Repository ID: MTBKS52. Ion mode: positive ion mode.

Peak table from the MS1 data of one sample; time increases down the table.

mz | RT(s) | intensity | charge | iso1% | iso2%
159.963 | 638 | 1.7e1 | - | - | -
140.998 | 638 | 1.6e1 | - | - | -
102.026 | 638 | 8.1e0 | - | - | -
694.388 | 639 | 5.3e1 | - | - | -
157.080 | 639 | 1.1e1 | - | - | -
659.356 | 639 | 9.2e0 | - | - | -
700.337 | 639 | 3.7e1 | - | - | -
701.356 | 639 | 2.0e1 | - | - | -
101.067 | 640 | 1.2e1 | - | - | -
143.957 | 641 | 2.2e1 | - | - | -
158.002 | 641 | 1.4e1 | - | - | -
139.988 | 641 | 3.6e1 | - | - | -
110.018 | 642 | 3.7e1 | - | - | -
137.981 | 642 | 1.2e1 | - | - | -
142.989 | 642 | 8.1e0 | - | - | -
184.978 | 643 | 2.8e1 | - | - | -
223.986 | 643 | 8.0e0 | - | - | -
163.989 | 643 | 1.0e1 | - | - | -
113.016 | 643 | 8.9e0 | - | - | -
112.517 | 646 | 1.4e1 | - | - | -
159.963 | 646 | 1.2e1 | - | - | -
114.966 | 646 | 9.1e0 | - | - | -
100.509 | 647 | 3.1e1 | - | - | -
182.981 | 647 | 1.4e1 | - | - | -
140.992 | 648 | 1.9e1 | - | - | -
158.003 | 649 | 1.3e1 | - | - | -
143.961 | 649 | 2.7e1 | - | - | -
169.977 | 649 | 1.9e1 | - | - | -
111.516 | 650 | 2.3e1 | - | - | -
241.876 | 650 | 1.9e1 | - | - | -
165.987 | 650 | 8.1e0 | - | - | -
128.949 | 650 | 4.7e1 | - | - | -
112.514 | 650 | 1.7e1 | - | - | -
139.984 | 651 | 3.3e1 | - | - | -
184.983 | 651 | 2.8e1 | - | - | -
241.882 | 652 | 2.5e1 | - | - | -
114.070 | 652 | 8.1e0 | - | - | -
115.963 | 652 | 2.3e1 | - | - | -
145.926 | 652 | 1.5e1 | - | - | -
130.965 | 653 | 3.6e1 | - | - | -
141.988 | 653 | 1.6e1 | - | - | -
101.503 | 655 | 8.1e0 | - | - | -
112.955 | 656 | 1.6e1 | - | - | -
100.007 | 658 | 1.0e1 | - | - | -
139.989 | 658 | 3.2e1 | - | - | -
159.967 | 658 | 1.2e1 | - | - | -
144.979 | 658 | 8.1e0 | - | - | -
241.885 | 659 | 2.6e1 | - | - | -
165.989 | 659 | 1.3e1 | - | - | -
143.066 | 659 | 8.1e0 | - | - | -
169.976 | 659 | 1.6e1 | - | - | -
114.968 | 659 | 1.0e1 | - | - | -
186.951 | 660 | 3.3e1 | - | - | -
184.984 | 660 | 2.6e1 | - | - | -
182.975 | 660 | 1.9e1 | - | - | -
100.013 | 662 | 1.4e1 | - | - | -
839.463 | 662 | 1.0e1 | - | - | -
172.972 | 662 | 9.1e0 | - | - | -
117.960 | 662 | 9.0e0 | - | - | -
139.986 | 663 | 3.6e1 | - | - | -
113.012 | 664 | 1.6e1 | - | - | -
159.966 | 664 | 1.2e1 | - | - | -
140.995 | 665 | 2.0e1 | - | - | -
100.009 | 665 | 1.4e1 | - | - | -
561.152 | 665 | 1.1e1 | - | - | -
110.016 | 666 | 3.8e1 | - | - | -
487.243 | 666 | 2.9e1 | - | - | -
558.156 | 667 | 3.6e1 | - | - | -
277.213 | 667 | 3.2e1 | - | - | -
169.978 | 668 | 1.4e1 | - | - | -
157.079 | 668 | 1.3e1 | - | - | -
143.060 | 668 | 1.0e1 | - | - | -
184.985 | 669 | 2.6e1 | - | - | -
186.958 | 669 | 4.7e1 | - | - | -
505.257 | 670 | 6.3e1 | - | - | -
487.241 | 670 | 6.0e1 | - | - | -
114.969 | 670 | 1.3e1 | - | - | -
281.098 | 670 | 1.0e1 | - | - | -
461.183 | 670 | 9.1e0 | - | - | -
300.973 | 670 | 1.5e1 | - | - | -
487.233 | 671 | 4.7e1 | - | - | -
479.296 | 671 | 3.8e1 | - | - | -
558.166 | 671 | 3.7e1 | - | - | -
469.226 | 671 | 2.3e1 | - | - | -
182.961 | 671 | 1.3e1 | - | - | -
112.954 | 672 | 1.2e1 | - | - | -
115.964 | 673 | 2.5e1 | - | - | -
141.960 | 673 | 5.1e1 | - | - | -
184.979 | 673 | 2.0e1 | - | - | -
142.990 | 673 | 1.2e1 | - | - | -
139.986 | 674 | 4.2e1 | - | - | -
143.959 | 674 | 2.6e1 | - | - | -
111.981 | 674 | 1.8e1 | - | - | -
412.209 | 674 | 1.2e1 | - | - | -
101.069 | 675 | 1.5e1 | - | - | -
144.977 | 676 | 9.1e0 | - | - | -
601.255 | 677 | 2.7e1 | - | - | -
637.192 | 677 | 1.7e1 | - | - | -
143.067 | 677 | 9.0e0 | - | - | -
184.985 | 677 | 2.4e1 | - | - | -
839.471 | 677 | 1.9e1 | - | - | -
165.981 | 678 | 1.2e1 | - | - | -
635.183 | 678 | 3.6e1 | - | - | -
542.314 | 679 | 4.6e1 | - | - | -
111.981 | 679 | 1.5e1 | - | - | -
497.296 | 679 | 1.3e1 | - | - | -
142.991 | 679 | 1.2e1 | - | - | -
452.227 | 679 | 1.9e1 | - | - | -
633.190 | 680 | 2.8e1 | - | - | -
636.197 | 680 | 1.4e1 | - | - | -
110.517 | 680 | 8.9e0 | - | - | -
113.962 | 680 | 5.6e1 | - | - | -
113.012 | 680 | 1.8e1 | - | - | -
543.318 | 681 | 1.5e1 | - | - | -
101.066 | 681 | 1.1e1 | - | - | -
184.981 | 681 | 2.3e1 | - | - | -
159.959 | 682 | 1.1e1 | - | - | -
143.955 | 682 | 3.3e1 | - | - | -
117.961 | 682 | 8.1e0 | - | - | -
115.962 | 683 | 2.5e1 | - | - | -
101.505 | 683 | 1.1e1 | - | - | -
111.518 | 684 | 3.0e1 | - | - | -
114.966 | 684 | 1.0e1 | - | - | -
537.298 | 685 | 6.6e1 | - | - | -
353.268 | 685 | 6.0e1 | - | - | -
139.986 | 685 | 3.7e1 | - | - | -
143.960 | 685 | 2.9e1 | - | - | -
112.518 | 685 | 1.4e1 | - | - | -
143.063 | 685 | 1.0e1 | - | - | -
101.071 | 686 | 1.3e1 | - | - | -
524.281 | 686 | 8.9e0 | - | - | -
144.981 | 686 | 8.3e0 | - | - | -
479.286 | 686 | 4.5e1 | - | - | -
113.014 | 688 | 1.3e1 | - | - | -
114.965 | 688 | 1.0e1 | - | - | -
165.984 | 689 | 1.4e1 | - | - | -
259.198 | 690 | 1.3e1 | - | - | -
139.987 | 690 | 5.4e1 | - | - | -
560.174 | 690 | 1.7e1 | - | - | -
528.240 | 690 | 1.5e1 | - | - | -
333.239 | 691 | 5.5e1 | - | - | -
128.950 | 691 | 3.5e1 | - | - | -
115.965 | 691 | 2.8e1 | - | - | -
186.958 | 692 | 4.3e1 | - | - | -
529.239 | 692 | 5.4e1 | - | - | -
489.247 | 692 | 3.0e1 | - | - | -
111.516 | 692 | 2.8e1 | - | - | -
182.964 | 692 | 2.2e1 | - | - | -
157.082 | 693 | 1.7e1 | - | - | -
530.263 | 693 | 1.1e1 | - | - | -
159.964 | 693 | 1.0e1 | - | - | -
110.015 | 693 | 3.2e1 | - | - | -
137.964 | 694 | 9.1e0 | - | - | -
144.982 | 694 | 9.5e0 | - | - | -
143.954 | 695 | 2.1e1 | - | - | -
113.014 | 696 | 1.8e1 | - | - | -
635.177 | 696 | 1.1e1 | - | - | -
111.980 | 697 | 1.3e1 | - | - | -
158.001 | 697 | 1.2e1 | - | - | -
579.274 | 697 | 3.9e1 | - | - | -
140.954 | 698 | 1.1e1 | - | - | -
101.507 | 698 | 8.1e0 | - | - | -
163.987 | 698 | 8.8e0 | - | - | -
338.277 | 699 | 1.2e1 | - | - | -
165.989 | 699 | 1.0e1 | - | - | -
114.969 | 699 | 1.0e1 | - | - | -
143.959 | 699 | 2.4e1 | - | - | -
112.515 | 699 | 2.2e1 | - | - | -
100.957 | 699 | 8.8e0 | - | - | -
569.224 | 700 | 1.3e1 | - | - | -
100.010 | 700 | 1.3e1 | - | - | -
117.958 | 700 | 1.0e1 | - | - | -
184.984 | 701 | 2.7e1 | 1 | 15 | -
115.964 | 701 | 2.6e1 | - | - | -
157.079 | 701 | 1.5e1 | - | - | -
114.013 | 701 | 9.1e0 | - | - | -
100.506 | 702 | 4.5e1 | - | - | -
579.285 | 702 | 2.4e1 | - | - | -
101.504 | 702 | 9.1e0 | - | - | -
597.296 | 703 | 3.6e1 | - | - | -
619.271 | 703 | 2.6e1 | - | - | -
337.263 | 704 | 4.4e1 | - | - | -
110.015 | 704 | 3.7e1 | - | - | -
113.010 | 704 | 2.0e1 | - | - | -
145.955 | 704 | 2.0e1 | - | - | -
143.062 | 704 | 1.0e1 | - | - | -
117.963 | 705 | 1.3e1 | - | - | -
184.981 | 706 | 2.9e1 | - | - | -
142.990 | 706 | 1.2e1 | - | - | -
113.962 | 706 | 5.1e1 | - | - | -
111.515 | 706 | 2.8e1 | - | - | -
159.960 | 706 | 1.7e1 | - | - | -
111.978 | 707 | 2.2e1 | - | - | -
145.919 | 707 | 7.6e0 | - | - | -
186.961 | 708 | 4.2e1 | - | - | -
157.082 | 708 | 1.5e1 | - | - | -
522.265 | 709 | 4.3e1 | - | - | -
111.519 | 709 | 3.9e1 | - | - | -
115.961 | 709 | 2.7e1 | - | - | -
117.958 | 711 | 1.3e1 | - | - | -
